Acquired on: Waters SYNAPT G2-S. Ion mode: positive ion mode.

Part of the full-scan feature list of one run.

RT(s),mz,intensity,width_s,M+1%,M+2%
281,392.904,3.2e3,5,-,-
281,316.918,2.8e3,4,-,-
281,236.914,2.2e3,4,-,-
281,178.873,2.2e3,5,-,-
281,138.938,2.1e3,4,-,-
281,218.942,2.0e3,5,-,-
281,334.891,2.0e3,3,-,-
281,294.928,1.5e3,8,-,-
281,512.871,1.4e3,4,-,-
281,414.895,1.2e3,4,-,-
281,372.827,9.4e2,4,-,-
282,653.354,9.3e2,3,-,-
282,394.902,6.9e2,5,-,-
282,706.128,6.3e2,14,63,47
283,439.170,1.3e3,9,26,12
283,705.128,8.3e2,9,-,-
284,779.146,1.8e3,12,72,83
284,160.901,9.0e2,9,-,-
293,799.247,8.4e2,15,-,-
295,801.242,5.9e2,25,-,-
298,835.234,9.2e2,30,-,-
298,256.963,6.3e2,27,-,-
302,160.096,2.1e3,4,-,-
302,799.241,9.9e2,21,-,-
303,182.190,5.5e2,21,-,-
305,129.138,5.5e2,8,-,-
306,204.122,1.4e3,5,-,-
306,800.244,7.9e2,26,-,-
313,326.377,6.1e2,12,-,-
314,140.001,9.1e2,33,-,-
316,780.147,6.7e2,10,-,-
317,201.933,6.2e2,4,-,-
317,163.968,5.8e2,4,-,-
318,126.021,5.6e3,4,-,-
318,108.011,1.0e3,4,-,-
318,185.959,1.0e3,4,-,-
318,332.953,6.3e2,4,-,-
319,169.985,3.0e3,4,-,-
320,186.994,1.2e4,6,-,-
320,104.992,8.7e3,4,-,-
320,268.997,7.3e3,4,-,-
320,128.953,4.4e3,4,-,-
320,344.982,3.2e3,5,-,-
320,262.980,1.9e3,5,-,-
320,292.958,1.9e3,3,-,-
320,174.123,1.8e3,7,-,-
320,202.968,1.8e3,4,-,-
320,284.971,1.6e3,7,-,-
320,144.927,1.5e3,7,-,-
320,120.965,1.0e3,5,-,-
320,423.196,9.0e2,8,-,-
320,360.955,7.7e2,9,-,-
320,253.046,5.9e2,8,-,-
321,308.932,6.9e2,4,-,-
328,835.238,1.0e3,9,-,-
328,230.247,6.7e2,44,-,-
329,160.901,5.8e2,22,-,-
330,141.065,8.4e2,5,-,-
331,208.168,7.5e2,23,-,-
332,550.621,7.4e2,6,-,-
338,204.133,1.0e3,7,-,-
341,127.039,1.2e3,5,-,-
342,611.176,6.4e2,16,-,-
343,123.054,6.1e2,4,-,-
344,311.158,8.4e2,4,-,-
355,143.081,1.7e4,5,5,-
358,160.107,6.1e2,6,-,-
358,207.111,5.9e2,5,-,-
360,388.392,1.0e3,171,30,-
361,338.085,2.8e3,4,-,-
361,162.054,1.3e3,6,-,-
365,285.333,6.9e2,16,-,-
367,271.138,1.7e3,4,-,-
367,487.503,1.1e3,131,-,-
367,241.270,6.1e2,41,-,-
368,836.233,6.5e2,45,-,-
369,362.367,2.2e3,224,11,-
369,762.214,7.8e2,12,-,-
378,835.234,1.5e3,164,-,-
379,162.112,4.9e4,5,6,1
379,103.038,3.3e3,5,-,-
379,102.091,1.0e3,4,-,-
381,132.076,1.0e4,4,7,-
381,170.032,7.4e2,5,-,-
381,761.204,6.0e2,8,-,-
383,230.245,6.3e2,17,-,-
384,439.169,5.8e2,17,-,-
393,297.143,3.9e4,5,13,2
394,192.101,7.0e2,4,-,-
395,194.116,6.2e2,7,-,-
397,146.092,5.2e3,5,7,-
398,230.247,6.4e2,32,22,-
402,760.215,3.4e3,352,-,-
402,365.103,1.7e3,6,-,-
402,381.077,1.3e3,6,-,-
402,226.106,9.1e2,11,20,-
405,229.154,2.5e3,6,-,-
409,686.197,2.2e3,140,-,-
409,124.086,5.7e2,70,-,-
412,231.169,9.0e2,4,-,-
413,687.196,9.8e2,56,-,-
414,217.129,1.3e3,4,-,-
421,833.236,2.9e3,338,-,-
421,834.234,2.7e3,181,-,-
421,326.376,6.3e2,87,-,-
424,832.236,3.7e3,329,-,-
427,759.217,4.0e3,377,-,-
429,160.132,3.8e3,4,-,-
436,217.154,6.3e2,5,-,-
445,487.504,9.3e2,47,-,-
447,342.153,6.7e2,4,-,-
449,267.133,7.7e4,4,10,1
452,365.103,6.0e2,6,-,-
453,685.199,2.9e3,397,-,-
453,381.077,6.0e2,8,-,-
456,388.391,9.0e2,35,-,-
458,182.080,1.1e3,5,-,-
461,761.216,1.7e3,92,-,-
462,196.096,7.9e2,5,-,-
463,208.169,1.1e3,168,-,-
465,758.217,5.6e3,406,-,-
468,355.068,6.2e2,26,-,-
477,315.082,5.8e2,22,-,-
480,375.096,9.0e2,28,-,-
481,401.118,5.9e2,7,-,-
483,761.215,1.5e3,114,-,-
489,290.158,8.2e2,4,-,-
491,686.197,2.1e3,192,-,-
498,276.142,5.5e2,4,-,-
505,762.213,9.1e2,72,33,-
505,550.624,5.4e2,49,-,-
520,762.216,6.8e2,57,54,-
526,761.222,1.1e3,6,-,-
540,299.147,5.6e2,24,-,-
541,299.108,8.6e2,24,22,-
541,836.233,7.0e2,23,-,-
542,375.095,1.0e3,21,19,-
548,203.149,2.4e3,10,13,-
548,611.181,8.0e2,51,-,-
552,315.082,1.0e3,20,-,-
553,254.101,6.2e2,10,-,-
554,164.091,8.0e2,7,-,-
557,118.086,7.3e2,7,-,-
558,136.061,1.2e3,10,-,-
558,236.148,1.0e3,8,-,-
559,315.082,1.2e3,5,-,-
559,375.096,7.8e2,6,-,-
559,836.229,5.5e2,19,52,-
560,203.149,8.7e2,17,-,-
570,225.123,6.0e2,12,-,-
572,212.236,5.7e2,19,-,-
574,401.119,7.1e2,13,25,-
575,299.108,1.1e3,11,-,-
575,136.061,1.0e3,11,-,-
582,182.986,1.1e3,22,-,-
582,302.945,1.0e3,22,-,-
583,280.963,4.3e3,16,10,-
583,416.857,2.6e3,10,9,-
583,336.892,1.3e3,12,-,-
583,454.813,1.0e3,15,-,-
583,438.839,8.3e2,11,-,-
583,158.950,7.7e2,25,-,-
586,835.241,1.0e3,11,-,-
586,836.233,6.6e2,39,-,-
589,318.919,5.8e2,21,-,-
611,302.945,5.5e2,18,-,-
612,306.305,5.7e2,22,-,-
613,315.083,6.7e2,9,-,-
613,762.219,6.0e2,12,-,-
627,810.371,5.5e2,34,-,-
636,299.148,8.0e2,44,-,-
637,611.183,7.6e2,10,-,-
641,313.137,5.9e2,31,-,-
642,156.064,6.1e2,25,-,-
644,611.177,6.1e2,14,-,-
647,283.127,7.2e2,40,-,-
647,836.233,5.7e2,34,39,-
656,687.197,8.5e2,37,-,-
661,687.193,5.8e2,7,-,-
664,208.168,7.5e2,51,-,-
665,297.143,5.1e4,125,-,-
665,118.086,7.8e2,63,-,-
666,164.091,7.2e2,65,-,-
666,762.216,5.8e2,16,-,-
670,158.950,5.7e2,55,-,-
671,226.106,2.9e3,145,-,-
671,362.368,1.2e3,12,-,-
671,254.101,7.9e2,59,-,-
671,659.226,7.3e2,47,-,-
672,240.231,7.1e2,29,-,-
673,305.302,4.1e3,397,-,-
675,313.137,8.3e2,11,-,-
677,126.054,7.6e2,61,-,-
677,643.252,6.1e2,14,-,-
683,304.298,1.9e4,422,-,-
684,486.500,1.6e3,57,-,-
686,487.151,7.8e2,11,-,-
687,306.305,7.1e2,48,-,-
688,299.148,1.6e3,70,-,-
688,252.108,8.2e2,68,-,-
691,834.243,7.3e2,9,-,-
696,471.180,7.2e2,67,-,-
697,836.235,5.5e2,31,-,-
697,729.287,5.4e2,19,30,-
698,236.148,1.6e3,79,-,-
700,315.082,2.0e3,84,-,-
700,487.154,8.1e2,46,-,-
700,487.506,6.0e2,10,-,-
701,298.146,7.3e3,123,-,-
701,835.240,7.7e2,7,-,-
701,745.262,5.7e2,25,37,-
705,385.144,1.0e3,78,-,-
705,240.231,7.4e2,30,-,-
705,388.392,5.9e2,22,33,-
706,152.056,6.7e2,45,-,-
708,283.127,9.9e2,51,-,-
708,208.169,6.5e2,17,-,-
709,401.118,1.5e3,84,-,-
709,557.217,5.7e2,20,-,-
711,299.108,2.0e3,87,18,-
711,762.213,5.6e2,25,43,-
714,573.190,7.0e2,45,-,-
715,136.061,2.1e3,75,-,-
715,611.179,7.6e2,27,-,-
719,659.226,6.6e2,19,-,-
721,306.306,5.8e2,8,-,-
726,573.187,5.5e2,12,-,-
727,240.231,5.7e2,15,-,-
744,115.953,8.4e2,15,-,-
744,118.371,5.7e2,11,-,-
745,115.302,1.7e3,7,-,-
745,115.255,8.2e2,14,-,-
745,182.948,6.4e2,11,-,-
745,759.207,5.9e2,11,-,-
745,724.334,5.9e2,13,-,-
745,182.772,5.6e2,6,-,-
745,182.584,5.5e2,7,-,-
746,115.373,1.6e3,19,-,-
746,182.235,1.4e3,11,-,-
746,115.324,1.2e3,15,-,-
746,115.401,1.0e3,16,-,-
746,182.171,1.0e3,18,-,-
746,115.227,8.7e2,14,-,-
746,115.850,6.6e2,10,-,-
746,115.192,6.4e2,11,-,-
747,115.275,1.5e3,13,-,-
747,182.132,1.4e3,9,-,-
747,115.425,1.4e3,11,-,-
747,182.267,1.3e3,15,-,-
747,115.497,1.2e3,8,-,-
747,115.335,1.2e3,12,-,-
747,115.436,9.7e2,10,-,-
747,115.459,9.3e2,6,-,-
747,182.283,8.8e2,11,-,-
747,117.864,8.3e2,14,-,-
747,182.185,8.2e2,10,-,-
747,115.208,7.4e2,11,-,-
747,118.475,7.3e2,8,-,-
747,182.353,6.0e2,13,-,-
747,182.992,5.8e2,12,-,-
747,116.398,5.5e2,11,-,-
748,115.411,2.2e3,4,-,-
748,115.306,1.8e3,9,-,-
748,115.287,1.8e3,7,-,-
748,115.352,1.7e3,14,-,-
748,115.440,1.6e3,15,-,-
748,182.855,1.5e3,15,-,-
748,115.329,1.5e3,6,-,-
748,182.621,1.5e3,16,-,-
748,182.101,1.4e3,4,-,-
748,115.390,1.4e3,9,-,-
748,182.306,1.3e3,11,-,-
748,115.316,9.5e2,7,-,-
748,182.059,9.4e2,14,-,-
748,182.276,8.7e2,11,-,-
748,182.042,8.4e2,16,-,-
748,182.289,7.7e2,11,-,-
748,183.008,6.6e2,19,-,-
748,118.366,5.5e2,9,-,-
749,115.368,1.7e3,14,-,-
749,115.268,1.7e3,5,-,-
749,115.379,1.6e3,11,-,-
749,182.210,1.6e3,8,-,-
749,115.878,1.5e3,16,-,-
749,182.799,1.5e3,17,-,-
749,182.179,1.5e3,10,-,-
749,115.347,1.4e3,21,-,-
749,115.343,1.4e3,6,-,-
749,182.221,1.4e3,6,-,-
749,182.092,1.3e3,16,-,-
749,182.260,1.2e3,14,-,-
749,182.078,1.2e3,12,-,-
749,182.193,1.2e3,15,-,-
749,115.658,1.2e3,12,-,-
749,115.491,1.1e3,15,-,-
749,115.669,1.1e3,19,-,-
749,182.116,9.8e2,4,-,-
749,182.316,9.5e2,18,-,-
749,115.475,9.0e2,9,-,-
749,115.503,9.0e2,10,-,-
749,115.357,8.9e2,12,-,-
749,115.443,8.8e2,14,-,-
749,182.964,8.5e2,15,-,-
749,115.462,8.1e2,9,-,-
749,115.983,7.9e2,13,-,-
749,115.646,7.8e2,6,-,-
749,116.381,7.1e2,9,-,-
749,118.492,6.7e2,8,-,-
749,283.041,6.5e2,5,-,-
749,117.950,5.7e2,10,-,-
749,185.625,5.4e2,6,-,-
750,182.728,2.4e3,14,-,-
750,115.844,2.3e3,12,-,-
750,115.748,1.8e3,8,-,-
750,115.802,1.6e3,17,-,-
750,115.405,1.6e3,11,-,-
750,182.663,1.5e3,16,-,-
750,115.363,1.5e3,6,-,-
750,115.396,1.4e3,7,-,-
750,182.149,1.3e3,11,-,-
750,182.249,8.8e2,16,-,-
750,182.637,7.8e2,8,-,-
750,115.573,7.6e2,10,-,-
750,115.261,7.5e2,23,-,-
750,115.948,6.7e2,14,-,-
750,115.198,6.3e2,16,-,-
750,118.433,5.9e2,16,-,-
750,181.966,5.6e2,8,-,-
751,115.868,1.9e3,6,-,-
751,115.808,1.7e3,14,-,-
751,182.165,1.5e3,8,55,-
751,182.870,1.4e3,9,-,-
751,115.293,1.4e3,11,-,-
751,115.739,1.4e3,25,-,-
751,182.106,1.3e3,9,47,-
751,182.723,1.3e3,8,-,-
751,182.789,1.3e3,17,-,-
751,115.451,1.2e3,9,-,-
751,115.888,1.2e3,10,-,-
751,115.244,1.2e3,10,-,-
751,182.883,1.2e3,11,-,-
751,115.384,1.1e3,13,-,-
751,182.065,1.1e3,10,-,-
751,115.919,1.1e3,18,-,-
751,182.204,1.1e3,16,-,-
751,182.944,9.9e2,9,-,-
751,115.564,9.7e2,16,-,-
751,115.480,9.5e2,7,-,-
751,182.084,9.0e2,15,-,-
751,115.970,8.4e2,7,-,-
751,115.606,8.3e2,16,-,-
751,115.215,8.2e2,12,-,-
751,182.364,8.2e2,11,-,-
751,182.911,8.1e2,10,-,-
751,115.182,7.8e2,10,-,-
751,118.288,7.6e2,19,-,-
751,182.477,7.3e2,17,-,-
751,115.506,7.3e2,16,-,-
751,116.012,7.2e2,11,-,-
751,117.858,7.2e2,8,-,-
751,182.920,6.9e2,18,-,-
751,116.317,6.8e2,13,-,-
751,115.557,6.5e2,13,-,-
751,182.155,6.0e2,21,-,-
751,182.983,5.7e2,13,-,-
752,115.688,2.3e3,13,34,-
752,115.753,2.1e3,15,-,-
752,115.773,1.9e3,18,-,-
752,182.812,1.5e3,4,-,-
752,115.828,1.4e3,13,-,-
752,182.630,1.4e3,11,-,-
752,182.159,1.3e3,8,-,-
752,115.931,1.3e3,23,-,-
752,182.748,1.3e3,7,-,-
752,115.898,1.2e3,18,-,-
752,115.958,1.2e3,6,-,-
752,182.673,1.2e3,9,-,-
752,115.431,1.0e3,17,-,-
752,182.862,1.0e3,20,-,-
752,182.841,9.4e2,9,-,-
752,182.072,9.3e2,22,-,-
752,182.833,8.8e2,20,-,-
752,182.113,8.5e2,9,-,-
752,182.914,8.3e2,9,-,-
752,115.471,7.8e2,14,-,-
752,181.988,7.6e2,9,-,-
752,182.987,7.4e2,12,-,-
752,186.189,7.3e2,13,-,-
752,118.319,7.2e2,12,-,-
752,115.539,6.8e2,16,-,-
752,283.834,6.7e2,6,-,-
752,118.405,6.2e2,9,-,-
752,115.999,5.9e2,17,-,-
753,182.659,1.9e3,11,-,-
753,182.700,1.8e3,14,-,-
753,115.833,1.8e3,5,-,-
753,182.774,1.8e3,9,-,-
753,115.673,1.7e3,6,33,-
753,182.710,1.7e3,9,-,-
753,115.763,1.6e3,12,-,-
